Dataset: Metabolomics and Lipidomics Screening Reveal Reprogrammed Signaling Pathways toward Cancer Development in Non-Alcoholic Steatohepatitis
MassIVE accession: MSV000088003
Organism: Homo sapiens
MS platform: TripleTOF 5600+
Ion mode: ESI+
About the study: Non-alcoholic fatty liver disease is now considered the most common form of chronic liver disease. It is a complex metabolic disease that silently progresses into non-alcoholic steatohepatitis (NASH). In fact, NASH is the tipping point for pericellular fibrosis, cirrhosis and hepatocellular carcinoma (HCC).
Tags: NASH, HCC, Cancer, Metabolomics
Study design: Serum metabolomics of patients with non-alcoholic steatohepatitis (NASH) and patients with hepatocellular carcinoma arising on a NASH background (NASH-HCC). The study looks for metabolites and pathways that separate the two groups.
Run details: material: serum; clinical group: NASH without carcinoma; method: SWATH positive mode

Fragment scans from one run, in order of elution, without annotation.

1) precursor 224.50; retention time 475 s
222.122 | 12
220.178 | 14
219.179 | 12
217.108 | 21
206.162 | 15
205.159 | 43
203.148 | 12
203.051 | 35
188.070 | 11
177.055 | 16
173.089 | 13
167.078 | 13
165.056 | 27
160.076 | 11
159.067 | 14
158.027 | 12
157.097 | 16
149.024 | 83
146.062 | 16
145.102 | 11
144.082 | 13
141.003 | 11
135.068 | 17
134.060 | 100
133.103 | 12
129.069 | 11
128.064 | 12
121.066 | 10
121.028 | 11
118.069 | 14
117.062 | 14
111.118 | 13
93.072 | 18
79.055 | 11
77.041 | 12
69.073 | 12

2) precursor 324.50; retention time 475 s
321.134 | 61
319.120 | 32
318.118 | 19
317.150 | 59
317.120 | 40
316.177 | 34
315.121 | 18
313.277 | 36
312.220 | 22
311.210 | 78
309.201 | 29
308.194 | 22
307.173 | 26
307.129 | 24
305.141 | 56
303.143 | 38
302.201 | 21
302.154 | 22
302.115 | 17
301.142 | 100
293.196 | 21
289.148 | 41
273.952 | 23
253.002 | 23
225.082 | 17
219.023 | 18
217.148 | 17
199.171 | 18
197.929 | 32
195.125 | 19
177.118 | 29
157.083 | 19
149.026 | 27
133.090 | 26
112.899 | 22
111.120 | 21

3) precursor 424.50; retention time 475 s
421.208 | 17
421.165 | 16
416.239 | 45
415.253 | 56
411.187 | 21
410.116 | 22
409.184 | 47
407.225 | 13
405.165 | 21
403.241 | 21
402.257 | 30
385.243 | 26
385.167 | 29
369.129 | 14
341.009 | 34
296.106 | 22
295.102 | 31
289.935 | 34
281.051 | 15
257.082 | 66
255.066 | 100
251.038 | 12
225.054 | 12
223.090 | 17
221.085 | 51
213.076 | 25
207.028 | 43
185.113 | 12
184.073 | 13
177.108 | 16
147.063 | 23
133.084 | 43
131.080 | 14
112.893 | 22
89.058 | 28

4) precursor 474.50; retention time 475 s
465.189 | 10
463.153 | 10
462.157 | 11
461.147 | 9
460.288 | 16
459.277 | 100
459.171 | 10
454.223 | 15
453.213 | 37
451.157 | 11
447.109 | 14
446.120 | 24
445.119 | 39
431.095 | 8
429.088 | 26
407.192 | 9
369.112 | 16
343.021 | 13
342.017 | 26
341.016 | 80
295.104 | 12
289.927 | 10
286.080 | 10
285.078 | 52
281.051 | 22
221.087 | 25
208.037 | 9
207.035 | 24
177.112 | 15
149.048 | 8
147.065 | 24
133.086 | 29
114.893 | 10
112.892 | 12
89.058 | 18
73.045 | 19

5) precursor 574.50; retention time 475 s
572.278 | 34
571.276 | 100
566.286 | 29
565.295 | 28
560.328 | 74
557.268 | 23
556.277 | 32
555.303 | 28
552.228 | 24
551.214 | 18
544.307 | 46
543.315 | 57
529.266 | 17
528.764 | 33
518.270 | 26
472.731 | 20
472.224 | 21
419.157 | 21
371.115 | 19
328.164 | 16
289.929 | 25
219.101 | 27
217.082 | 18
203.136 | 19
201.125 | 22

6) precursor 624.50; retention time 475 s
622.643 | 10
622.335 | 11
617.293 | 11
616.303 | 26
615.299 | 60
614.179 | 6
613.804 | 13
613.180 | 18
612.182 | 58
611.179 | 73
610.181 | 100
609.996 | 13
608.621 | 6
608.287 | 16
606.255 | 8
604.361 | 17
604.268 | 6
603.807 | 6
603.305 | 12
602.803 | 12
601.773 | 10
601.278 | 10
588.287 | 8
579.784 | 10
579.282 | 8
357.069 | 14
356.071 | 20
355.069 | 59
289.927 | 8
281.051 | 10
221.084 | 20

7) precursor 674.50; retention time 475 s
671.003 | 7
669.836 | 7
669.336 | 42
668.837 | 69
668.333 | 100
664.318 | 9
659.337 | 9
657.672 | 6
656.995 | 6
653.825 | 9
653.330 | 16
651.791 | 8
635.320 | 6
623.807 | 9
615.301 | 8
614.802 | 17
588.303 | 15
567.274 | 8
558.769 | 6
558.264 | 12
518.266 | 7
517.271 | 9
429.089 | 9
288.199 | 15
203.139 | 14
86.096 | 12

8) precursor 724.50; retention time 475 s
721.823 | 16
721.350 | 34
720.810 | 18
719.317 | 19
718.807 | 16
718.349 | 26
717.345 | 69
715.685 | 16
712.333 | 19
711.989 | 17
711.321 | 20
710.826 | 16
709.828 | 28
709.385 | 14
709.334 | 38
708.699 | 19
708.348 | 66
707.829 | 100
707.311 | 17
706.298 | 29
704.310 | 19
702.353 | 27
701.334 | 31
700.848 | 16
700.338 | 16
604.795 | 14
588.309 | 20
517.285 | 35
289.934 | 14
288.205 | 26

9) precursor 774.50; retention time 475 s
771.347 | 23
770.865 | 22
768.868 | 22
768.370 | 55
767.436 | 18
766.340 | 27
763.402 | 17
760.867 | 24
759.353 | 23
759.204 | 32
758.254 | 51
757.331 | 25
724.322 | 23
718.350 | 40
717.349 | 100
706.298 | 24
668.347 | 16
589.318 | 24
588.298 | 41
577.242 | 18
559.246 | 16
541.227 | 23
517.269 | 57
288.203 | 62
175.120 | 16

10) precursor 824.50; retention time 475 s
821.391 | 23
819.947 | 13
819.438 | 15
819.340 | 39
819.179 | 13
818.869 | 22
818.340 | 60
817.869 | 33
817.377 | 38
817.339 | 24
816.441 | 14
816.332 | 15
815.834 | 18
815.332 | 41
810.861 | 28
810.365 | 16
808.854 | 19
808.348 | 60
807.848 | 53
807.337 | 100
804.585 | 14
804.347 | 28
803.923 | 14
802.612 | 14
800.856 | 18
704.389 | 20
291.924 | 15
289.934 | 26

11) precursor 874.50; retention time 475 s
872.341 | 22
871.911 | 38
871.418 | 48
870.903 | 65
870.408 | 47
869.478 | 23
869.112 | 17
866.926 | 15
866.768 | 11
866.401 | 14
864.887 | 14
864.424 | 14
863.891 | 17
862.783 | 12
862.374 | 19
861.470 | 52
861.093 | 18
860.780 | 16
860.686 | 19
860.481 | 100
857.402 | 30
856.423 | 16
855.254 | 14
854.337 | 21
853.787 | 16
852.122 | 13
850.920 | 14
808.310 | 15
788.841 | 18
771.415 | 13
768.385 | 11
289.926 | 26

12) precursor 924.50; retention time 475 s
922.588 | 27
921.862 | 30
921.440 | 83
921.181 | 59
920.930 | 47
920.466 | 27
920.403 | 50
919.458 | 48
917.961 | 70
917.153 | 53
914.800 | 48
914.485 | 28
914.418 | 50
914.293 | 26
914.183 | 100
912.945 | 34
912.437 | 46
911.940 | 64
911.838 | 34
911.469 | 47
911.136 | 43
908.976 | 36
906.833 | 36
903.432 | 28
902.909 | 49
902.397 | 28
901.508 | 29
901.434 | 34
863.393 | 33
846.377 | 42
845.409 | 27
698.319 | 63
593.295 | 45
289.929 | 51

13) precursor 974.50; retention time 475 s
970.164 | 16
968.782 | 16
968.443 | 15
966.797 | 14
965.947 | 19
965.414 | 17
963.314 | 15
962.907 | 14
962.411 | 39
962.124 | 17
961.882 | 25
961.406 | 39
961.096 | 33
960.963 | 14
960.401 | 100
957.506 | 17
952.423 | 27
952.241 | 15
951.958 | 47
951.443 | 19
941.120 | 21
939.421 | 27
938.418 | 35
851.400 | 22
770.388 | 13
769.869 | 19
289.929 | 28

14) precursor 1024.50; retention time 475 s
1022.876 | 39
1022.453 | 21
1020.479 | 28
1019.824 | 21
1018.963 | 26
1018.482 | 44
1017.978 | 72
1017.483 | 68
1016.979 | 89
1016.449 | 16
1015.419 | 38
1015.135 | 19
1014.268 | 23
1012.976 | 19
1010.492 | 15
1008.945 | 36
1008.486 | 28
1008.002 | 17
1007.511 | 39
1007.445 | 33
1006.984 | 36
1006.500 | 50
1005.994 | 86
1005.490 | 100
1004.866 | 18
1003.973 | 15
1002.485 | 17
1001.513 | 20
1001.248 | 20
1001.074 | 19
1000.837 | 20
995.380 | 18
936.456 | 15
790.923 | 23
289.928 | 30
112.895 | 15

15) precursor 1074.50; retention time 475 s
1072.988 | 13
1072.008 | 14
1071.027 | 9
1070.459 | 9
1070.020 | 9
1067.929 | 9
1067.796 | 9
1065.988 | 12
1064.656 | 10
1063.984 | 16
1063.526 | 49
1063.030 | 11
1062.526 | 100
1062.381 | 7
1062.054 | 26
1061.530 | 11
1060.974 | 21
1060.448 | 16
1059.559 | 8
1056.921 | 9
1054.917 | 21
1054.438 | 22
1054.326 | 11
1053.038 | 12
1052.523 | 8
1051.876 | 13
289.932 | 16

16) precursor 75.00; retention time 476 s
73.064 | 4
69.044 | 25
61.037 | 26
60.078 | 6
60.054 | 17
59.049 | 100
58.064 | 7
57.056 | 7
53.038 | 5
53.001 | 7

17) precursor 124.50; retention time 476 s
122.097 | 8
121.027 | 14
119.089 | 10
118.084 | 100
117.060 | 9
114.090 | 4
106.062 | 9
105.031 | 5
97.066 | 4
94.048 | 6
91.053 | 10
90.054 | 6
86.093 | 8
86.060 | 4
84.079 | 5
81.036 | 4
79.053 | 11
77.037 | 12
73.062 | 5
72.079 | 6
70.064 | 7
69.068 | 6
67.052 | 4
66.041 | 4
65.038 | 10
61.026 | 5
59.071 | 23
59.048 | 23
58.064 | 58
57.068 | 6
56.050 | 5
55.052 | 5

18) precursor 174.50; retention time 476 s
172.090 | 29
170.098 | 24
163.115 | 38
163.037 | 68
162.113 | 100
157.098 | 23
156.079 | 39
155.088 | 31
154.086 | 31
152.141 | 29
152.054 | 35
150.021 | 28
149.022 | 100
146.058 | 27
143.118 | 33
135.108 | 23
135.042 | 88
134.059 | 35
133.063 | 53
130.085 | 66
128.107 | 53
121.027 | 29
120.081 | 26
118.075 | 51
117.064 | 44
116.068 | 26
115.055 | 42
105.069 | 28
91.053 | 29
86.096 | 75
85.027 | 34
84.958 | 37
84.078 | 53
77.038 | 26
70.064 | 54
69.070 | 25

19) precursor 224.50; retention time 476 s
222.113 | 17
220.177 | 10
219.176 | 15
219.032 | 9
217.109 | 25
214.095 | 19
211.156 | 10
207.180 | 12
206.166 | 10
205.160 | 32
203.056 | 39
198.089 | 11
188.074 | 19
177.053 | 18
175.078 | 22
173.092 | 15
165.059 | 27
160.108 | 10
159.068 | 34
158.029 | 9
149.059 | 11
149.024 | 54
141.002 | 10
135.066 | 19
134.062 | 100
133.100 | 17
130.064 | 14
127.114 | 9
121.065 | 12
111.117 | 15
93.072 | 18
91.056 | 11
79.056 | 10
77.038 | 17
69.069 | 12
59.057 | 10

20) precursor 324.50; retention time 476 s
322.120 | 37
321.130 | 47
317.228 | 21
317.141 | 70
317.109 | 38
314.180 | 19
312.208 | 29
311.203 | 89
309.190 | 32
309.138 | 29
307.160 | 42
305.121 | 44
305.072 | 25
304.133 | 27
303.133 | 100
302.192 | 38
301.136 | 64
301.069 | 37
283.169 | 36
251.032 | 25
243.138 | 19
241.079 | 22
209.115 | 26
205.111 | 27
199.174 | 39
197.927 | 61
181.086 | 35
174.994 | 41
146.053 | 26
145.072 | 26
133.088 | 43
114.895 | 22
112.897 | 37
111.115 | 29
98.982 | 36
89.057 | 24

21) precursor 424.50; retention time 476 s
421.206 | 34
417.124 | 20
416.221 | 25
415.249 | 81
413.265 | 17
411.158 | 32
410.125 | 29
409.188 | 63
407.190 | 29
405.156 | 30
402.268 | 19
385.246 | 15
385.169 | 19
341.019 | 16
298.068 | 17
296.106 | 23
295.108 | 76
289.930 | 24
279.157 | 20
258.087 | 19
257.082 | 94
255.068 | 100
225.052 | 17
221.083 | 33
213.080 | 29
207.034 | 45
185.118 | 32
184.085 | 14
177.112 | 16
175.126 | 17
149.023 | 29
147.067 | 24
133.087 | 26
114.892 | 20
112.897 | 26
89.059 | 19

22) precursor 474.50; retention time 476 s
467.199 | 16
464.141 | 10
463.142 | 10
462.162 | 9
461.287 | 14
461.115 | 11
460.287 | 42
459.284 | 100
459.179 | 14
455.193 | 8
453.211 | 26
447.124 | 19
446.122 | 39
445.120 | 70
443.221 | 19
431.104 | 10
430.097 | 20
429.087 | 45
371.125 | 10
369.127 | 17
343.017 | 19
342.018 | 10
341.023 | 44
324.995 | 15
295.104 | 9
289.928 | 11
285.077 | 21
283.164 | 10
281.057 | 11
265.167 | 9
221.087 | 26
207.032 | 12
177.113 | 13
147.066 | 16
133.086 | 18
89.058 | 11

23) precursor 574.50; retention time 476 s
571.273 | 50
568.214 | 17
566.301 | 12
565.271 | 38
563.264 | 13
563.155 | 12
562.342 | 20
561.339 | 42
560.329 | 100
560.215 | 13
558.309 | 16
557.260 | 49
555.298 | 25
553.774 | 15
552.263 | 20
544.293 | 27
543.304 | 99
537.769 | 16
517.271 | 17
371.120 | 13
345.166 | 12
305.162 | 14
289.928 | 15
233.083 | 13
219.101 | 30
177.110 | 13
133.086 | 13
86.095 | 13

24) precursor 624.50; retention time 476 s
622.305 | 12
621.790 | 7
621.270 | 7
617.295 | 10
616.767 | 8
616.308 | 11
615.302 | 48
614.627 | 11
614.190 | 10
613.801 | 14
613.180 | 31
612.187 | 44
611.184 | 53
610.180 | 100
608.291 | 15
604.365 | 10
604.309 | 9
603.814 | 10
603.306 | 15
602.806 | 22
602.306 | 7
601.771 | 9
601.270 | 14
588.313 | 8
415.039 | 9
402.997 | 7
400.987 | 10
371.105 | 9
357.077 | 11
356.070 | 25
355.071 | 50
282.059 | 7
281.049 | 10
267.005 | 8
221.085 | 14
203.139 | 9

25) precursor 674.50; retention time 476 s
669.839 | 16
669.342 | 36
668.845 | 64
668.341 | 100
664.326 | 14
658.337 | 9
653.329 | 23
650.339 | 11
635.323 | 10
615.312 | 11
614.809 | 14
588.316 | 21
567.267 | 10
517.268 | 28
288.209 | 18
203.140 | 23
201.123 | 10
173.092 | 12
145.100 | 9
86.097 | 28

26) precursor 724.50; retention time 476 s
722.315 | 19
722.000 | 26
721.343 | 18
721.012 | 46
720.376 | 18
719.322 | 45
718.808 | 34
718.417 | 21
718.337 | 36
717.843 | 35
717.342 | 79
717.028 | 21
716.353 | 22
715.698 | 21
714.348 | 28
713.837 | 31
712.622 | 19
710.842 | 23
710.016 | 21
709.830 | 35
709.329 | 63
708.830 | 33
708.691 | 34
708.333 | 95
707.821 | 100
707.675 | 32
706.796 | 21
701.328 | 42
700.833 | 27
700.349 | 29
517.264 | 25
289.924 | 20
288.204 | 29

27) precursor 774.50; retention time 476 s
772.815 | 40
771.857 | 44
771.381 | 60
770.870 | 31
770.052 | 30
769.666 | 30
769.364 | 65
768.862 | 58
768.360 | 38
765.322 | 37
762.348 | 62
761.309 | 28
760.352 | 37
759.657 | 26
759.370 | 37
759.223 | 55
758.234 | 94
756.337 | 34
754.362 | 26
752.866 | 41
751.351 | 32
718.354 | 35
717.338 | 100
706.307 | 39
588.309 | 51
559.228 | 32
517.269 | 50
289.929 | 26
288.202 | 63

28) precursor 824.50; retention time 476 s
822.832 | 43
821.344 | 30
820.950 | 22
819.834 | 24
819.346 | 20
818.848 | 85
818.322 | 93
817.866 | 44
817.367 | 88
816.732 | 22
815.842 | 55
815.342 | 77
812.362 | 47
810.846 | 23
810.364 | 58
809.363 | 39
808.795 | 41
808.362 | 44
807.850 | 56
807.344 | 100
803.848 | 19
803.400 | 22
803.059 | 28
802.359 | 22
801.417 | 20
800.879 | 19
744.341 | 18
718.837 | 29
717.342 | 27
289.921 | 55
114.891 | 22
112.894 | 23

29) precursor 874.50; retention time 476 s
872.406 | 6
871.911 | 13
871.415 | 45
870.907 | 96
870.412 | 100
867.859 | 6
866.370 | 6
865.705 | 5
865.374 | 5
863.423 | 6
862.449 | 5
861.457 | 24
861.176 | 5
860.726 | 9
860.462 | 38
858.352 | 8
854.201 | 5
853.669 | 5
853.426 | 6
852.951 | 7
852.387 | 8
850.746 | 9
830.438 | 10
777.368 | 5
763.250 | 5
749.369 | 5
717.345 | 10
588.317 | 6
517.260 | 9
289.922 | 8

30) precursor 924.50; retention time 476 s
922.444 | 17
922.208 | 14
921.947 | 61
921.827 | 10
921.433 | 75
920.923 | 100
920.568 | 10
920.437 | 12
919.874 | 10
918.777 | 15
917.476 | 11
914.799 | 9
914.452 | 9
914.199 | 10
912.435 | 23
911.936 | 18
911.322 | 9
909.788 | 12
908.966 | 10
908.387 | 15
908.247 | 11
907.438 | 11
906.841 | 10
904.851 | 10
904.022 | 8
903.149 | 8
901.495 | 19
900.892 | 15
846.919 | 8
717.332 | 10
698.309 | 10
680.289 | 9
593.293 | 11
289.928 | 11

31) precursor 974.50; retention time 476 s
970.478 | 26
970.381 | 32
968.959 | 16
962.404 | 20
961.397 | 60
960.992 | 23
960.819 | 21
960.415 | 100
959.412 | 25
958.854 | 22
956.513 | 18
956.393 | 16
952.448 | 42
952.308 | 29
951.959 | 32
951.407 | 17
950.930 | 23
941.497 | 20
940.427 | 18
939.412 | 48
938.420 | 80
921.439 | 16
920.384 | 16
871.403 | 22
864.388 | 15
850.938 | 19
845.374 | 25
716.322 | 26
593.301 | 25
289.931 | 24

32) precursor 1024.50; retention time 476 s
1019.932 | 39
1019.539 | 19
1018.459 | 51
1017.961 | 84
1017.480 | 91
1016.960 | 55
1016.480 | 42
1015.920 | 23
1015.431 | 27
1013.512 | 21
1012.653 | 29
1010.438 | 25
1008.518 | 21
1008.436 | 24
1007.950 | 17
1007.463 | 44
1006.992 | 26
1006.765 | 33
1006.500 | 59
1005.998 | 80
1005.497 | 100
1005.130 | 19
1005.003 | 28
1004.476 | 17
1003.857 | 21
1002.758 | 19
1002.540 | 18
289.929 | 20

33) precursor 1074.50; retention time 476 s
1072.497 | 5
1071.521 | 7
1069.874 | 4
1067.512 | 8
1067.021 | 8
1066.503 | 5
1066.019 | 6
1065.564 | 9
1065.438 | 4
1065.294 | 5
1064.529 | 15
1063.537 | 57
1063.045 | 5
1062.534 | 100
1061.903 | 5
1061.458 | 5
1060.504 | 7
1058.438 | 9
1057.444 | 7
1057.047 | 6
1056.416 | 4
1055.953 | 4
1053.512 | 7
1052.505 | 8
1051.041 | 5

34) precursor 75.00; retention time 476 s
69.045 | 24
61.036 | 19
60.080 | 12
60.047 | 11
59.051 | 100
58.065 | 9
56.052 | 5
55.053 | 7
53.004 | 12

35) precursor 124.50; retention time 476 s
121.029 | 7
120.084 | 6
119.089 | 9
118.087 | 100
106.065 | 10
104.107 | 4
104.057 | 5
93.058 | 4
91.056 | 6
86.094 | 7
84.045 | 6
83.056 | 5
79.055 | 6
77.040 | 10
73.065 | 6
72.080 | 8
70.067 | 8
69.070 | 5
65.040 | 11
59.073 | 25
59.050 | 19
58.066 | 68

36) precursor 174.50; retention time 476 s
171.110 | 16
164.138 | 16
163.040 | 27
162.113 | 67
161.093 | 15
158.097 | 16
157.090 | 18
155.080 | 26
151.064 | 20
149.023 | 36
143.118 | 22
135.045 | 51
133.066 | 20
132.103 | 21
130.086 | 39
128.108 | 48
128.064 | 18
119.067 | 15
118.085 | 20
117.059 | 23
115.055 | 21
105.068 | 19
105.035 | 17
103.042 | 16
93.066 | 19
91.053 | 27
86.097 | 100
85.029 | 15
84.960 | 35
84.082 | 41
77.039 | 22
73.067 | 20
70.065 | 48
69.070 | 16
65.040 | 19
59.051 | 18

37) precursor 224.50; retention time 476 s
222.116 | 19
221.188 | 16
220.179 | 27
219.175 | 21
217.109 | 17
206.163 | 22
205.161 | 65
204.062 | 23
203.054 | 41
191.092 | 11
188.072 | 15
177.060 | 29
175.079 | 13
173.089 | 14
165.056 | 34
161.101 | 12
160.074 | 16
159.065 | 33
158.031 | 12
150.067 | 11
149.025 | 68
146.062 | 11
145.099 | 15
135.066 | 19
134.062 | 100
133.104 | 23
131.088 | 14
129.071 | 14
121.063 | 16
118.066 | 12
115.056 | 12
105.071 | 12
93.070 | 16
91.056 | 16
77.040 | 12
59.060 | 11

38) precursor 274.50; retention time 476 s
258.109 | 13
205.084 | 6
150.025 | 15
149.024 | 100
104.107 | 8

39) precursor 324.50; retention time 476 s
322.235 | 24
321.128 | 30
319.109 | 36
318.159 | 24
317.149 | 63
317.106 | 71
315.164 | 31
313.239 | 23
312.219 | 49
311.206 | 100
309.213 | 23
307.176 | 25
305.145 | 54
305.052 | 46
303.139 | 58
302.187 | 56
301.140 | 62
292.185 | 30
289.925 | 30
273.947 | 48
231.118 | 23
207.027 | 25
205.073 | 22
203.050 | 28
197.927 | 62
171.105 | 23
149.020 | 31
141.072 | 33
133.085 | 38
122.922 | 26
114.893 | 36
112.895 | 39
111.115 | 23
98.980 | 23
89.060 | 30
59.056 | 26

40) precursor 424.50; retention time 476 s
421.205 | 15
421.161 | 19
417.253 | 14
415.258 | 52
412.208 | 21
411.171 | 11
410.128 | 15
409.282 | 13
409.180 | 27
407.155 | 22
405.174 | 16
404.223 | 14
403.272 | 11
401.205 | 12
385.247 | 13
385.173 | 14
367.202 | 11
349.188 | 24
341.015 | 18
297.108 | 13
295.103 | 12
289.929 | 16
281.051 | 13
257.083 | 42
256.068 | 15
255.064 | 100
234.055 | 12
223.084 | 13
222.085 | 16
221.144 | 11
221.084 | 15
213.076 | 13
207.031 | 28
149.021 | 19
133.090 | 16
123.039 | 12
